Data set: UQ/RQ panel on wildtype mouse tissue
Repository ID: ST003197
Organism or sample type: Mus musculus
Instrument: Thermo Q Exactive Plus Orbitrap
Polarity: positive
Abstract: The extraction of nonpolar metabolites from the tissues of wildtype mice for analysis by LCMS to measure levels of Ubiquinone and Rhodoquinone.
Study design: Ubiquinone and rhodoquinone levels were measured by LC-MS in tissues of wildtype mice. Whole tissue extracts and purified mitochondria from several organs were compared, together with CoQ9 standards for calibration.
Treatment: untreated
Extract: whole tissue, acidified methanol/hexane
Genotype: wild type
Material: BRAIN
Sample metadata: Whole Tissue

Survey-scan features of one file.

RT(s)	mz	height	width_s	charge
8	830.525	1.4e5	11	-
8	840.563	9.7e4	11	-
11	876.513	8.9e4	3	-
12	733.618	4.2e5	1	-
12	831.523	9.0e4	6	-
13	733.618	4.4e5	1	-
15	816.544	1.4e5	5	-
15	733.598	4.4e5	1	-
15	764.534	1.2e5	1	-
16	733.598	4.5e5	1	-
16	788.608	3.2e5	5	-
16	858.524	9.9e4	5	-
17	840.563	9.2e4	14	-
18	764.534	1.1e5	1	-
19	816.544	1.2e5	4	-
20	830.551	1.2e5	3	-
21	858.524	1.0e5	9	-
21	788.607	3.2e5	8	-
23	768.662	2.1e5	2	-
24	830.534	1.0e5	1	-
24	816.544	1.1e5	1	-
25	764.523	1.1e5	3	-
26	768.782	1.1e5	23	-
27	856.574	8.8e4	5	-
27	764.535	1.2e5	2	-
28	768.321	1.2e5	5	-
28	721.554	1.7e5	6	-
28	764.536	1.2e5	2	-
28	768.262	1.2e5	23	-
28	603.531	2.7e5	13	-
28	760.297	1.2e5	4	1
28	878.573	1.2e5	4	-
28	768.554	1.8e7	27	1
28	776.558	1.2e7	9	1
28	744.554	3.0e6	11	-
28	834.603	2.0e6	4	1
28	788.617	9.0e5	4	1
28	928.771	1.5e5	3	1
28	820.595	1.3e5	5	1
28	760.875	1.3e5	1	1
28	768.844	1.2e5	28	-
29	784.583	1.2e6	6	1
29	733.620	9.2e5	5	-
29	812.622	3.7e5	2	-
29	830.576	2.4e5	4	1
29	855.572	1.3e5	4	-
29	737.581	1.0e5	5	-
29	816.700	2.6e5	4	1
29	778.565	1.9e6	8	1
29	745.557	1.4e6	11	-
29	764.509	1.4e5	2	-
29	635.539	2.3e5	8	1
29	812.631	2.0e5	1	-
30	760.698	1.2e5	1	-
30	769.673	9.0e4	1	-
30	788.605	3.5e5	3	-
30	768.777	1.1e5	2	-
31	764.524	9.5e4	4	-
31	812.538	1.6e5	3	-
31	858.522	9.1e4	4	-
31	768.666	2.0e5	1	-
31	776.673	1.3e5	1	-
34	834.532	9.1e4	1	-
35	909.544	1.4e5	7	1
35	830.483	1.0e5	2	-
36	858.528	1.5e5	5	-
36	789.531	9.4e4	3	-
36	812.526	2.4e5	4	-
36	813.542	1.2e5	111	-
36	860.498	1.1e5	48	-
36	830.502	1.0e5	2	-
38	733.619	5.5e5	65	-
38	706.537	9.5e4	32	-
38	721.555	9.8e4	64	-
39	727.548	1.2e5	29	-
39	738.545	9.5e4	36	-
39	732.613	2.1e6	63	-
39	759.598	4.8e5	210	-
39	768.663	2.0e5	1	-
39	854.575	9.1e4	29	-
39	768.780	9.5e4	9	-
40	720.549	3.2e5	63	-
40	772.580	1.2e5	8	-
41	776.670	1.5e5	1	1
41	768.663	1.8e5	1	-
41	764.532	8.9e4	2	-
42	806.574	5.4e5	8	-
43	807.579	2.9e5	7	-
43	832.593	1.9e5	8	-
43	731.605	4.8e6	63	-
43	758.593	1.0e6	209	-
43	789.613	1.1e5	34	-
43	906.614	9.8e4	8	-
43	755.571	9.1e4	10	-
44	788.630	3.2e5	5	-
44	904.591	5.4e5	7	-
45	852.494	1.1e5	8	-
45	905.595	2.8e5	7	-
45	824.559	2.4e5	3	1
45	874.489	1.3e5	3	-
45	797.580	9.4e4	2	-
45	828.494	1.1e5	2	-
45	806.531	5.7e5	2	1
45	872.563	1.4e5	3	-
45	848.557	1.3e5	3	1
45	925.519	1.1e5	3	1
45	846.544	1.1e5	3	1
45	844.528	1.1e5	4	1
45	798.539	1.8e6	4	1
45	814.523	9.1e5	5	1
45	830.502	4.7e5	4	1
45	772.525	2.7e5	3	1
45	820.520	1.8e5	3	-
45	822.540	1.1e5	3	1
45	828.506	1.1e5	3	-
46	801.543	1.1e5	4	-
46	821.522	9.1e4	3	-
46	873.563	9.1e4	2	-
46	832.573	1.7e5	3	-
46	856.585	1.0e5	9	1
47	768.664	1.8e5	26	-
48	755.576	9.4e4	4	-
49	776.672	1.7e5	26	-
50	755.572	8.8e4	7	-
52	604.536	1.2e5	69	-
53	816.699	1.2e5	66	-
53	751.519	4.1e5	1	-
53	796.579	2.9e5	78	1
53	773.480	1.3e5	1	-
54	816.544	9.0e4	6	-
55	636.545	1.0e5	65	-
55	745.558	1.4e6	77	-
55	635.540	2.1e5	70	-
56	755.577	9.0e4	1	-
57	664.460	1.3e5	3	-
58	620.437	1.0e5	2	1
58	776.559	1.1e7	85	1
58	764.531	9.7e4	1	-
60	816.544	9.2e4	15	-
69	812.540	2.2e5	71	-
70	776.785	8.9e4	27	-
76	802.572	1.2e5	106	1
80	830.585	9.2e4	1	-
85	772.584	1.1e5	60	1
94	780.583	7.0e5	147	-
96	778.570	2.9e6	122	-
99	748.527	1.1e5	4	-
101	748.536	1.0e5	2	-
102	828.559	1.1e5	11	-
102	845.540	9.4e4	8	1
102	860.494	1.1e5	10	-
102	844.536	1.4e5	10	-
103	820.530	1.1e5	10	-
105	748.531	1.1e5	10	-
106	860.514	9.1e4	12	-
106	748.539	9.2e4	1	-
111	779.575	1.2e6	112	-
112	858.514	1.0e5	1	-
117	702.544	2.9e6	91	-
118	858.516	1.2e5	10	-
120	703.547	1.3e6	85	-
121	748.528	9.1e4	7	-
122	753.563	2.4e6	103	-
122	752.560	4.8e6	100	-
123	812.602	3.1e5	15	-
124	858.535	1.0e5	2	-
125	772.581	9.1e4	5	-
127	788.609	3.3e5	156	-
127	856.584	6.2e5	10	1
127	760.298	9.1e4	112	-
127	834.603	4.1e6	76	1
127	754.569	9.6e5	145	-
127	757.589	5.1e5	147	-
127	774.534	2.8e5	101	1
127	789.620	9.8e4	27	-
128	814.686	3.0e5	193	-
128	724.528	1.7e5	122	-
128	756.583	1.1e6	170	-
128	858.561	1.1e5	1	-
128	860.622	9.4e4	17	-
130	813.686	5.4e5	116	-
134	748.536	9.0e4	2	-
135	772.580	1.0e5	7	-
137	611.540	1.2e5	71	-
138	772.581	9.2e4	20	1
138	704.553	4.5e5	133	-
141	705.559	1.3e5	138	-
141	728.560	4.7e6	104	1
152	733.599	1.5e5	1	-
156	733.615	1.6e5	6	-
157	774.550	1.5e5	1	-
158	813.694	4.3e5	36	-
161	733.599	1.4e5	3	-
161	733.615	1.6e5	16	-
166	774.551	1.4e5	2	1
166	774.532	1.5e5	1	-
168	774.533	1.4e5	2	1
169	812.622	4.8e5	95	-
170	774.554	1.4e5	2	-
172	774.553	1.3e5	10	-
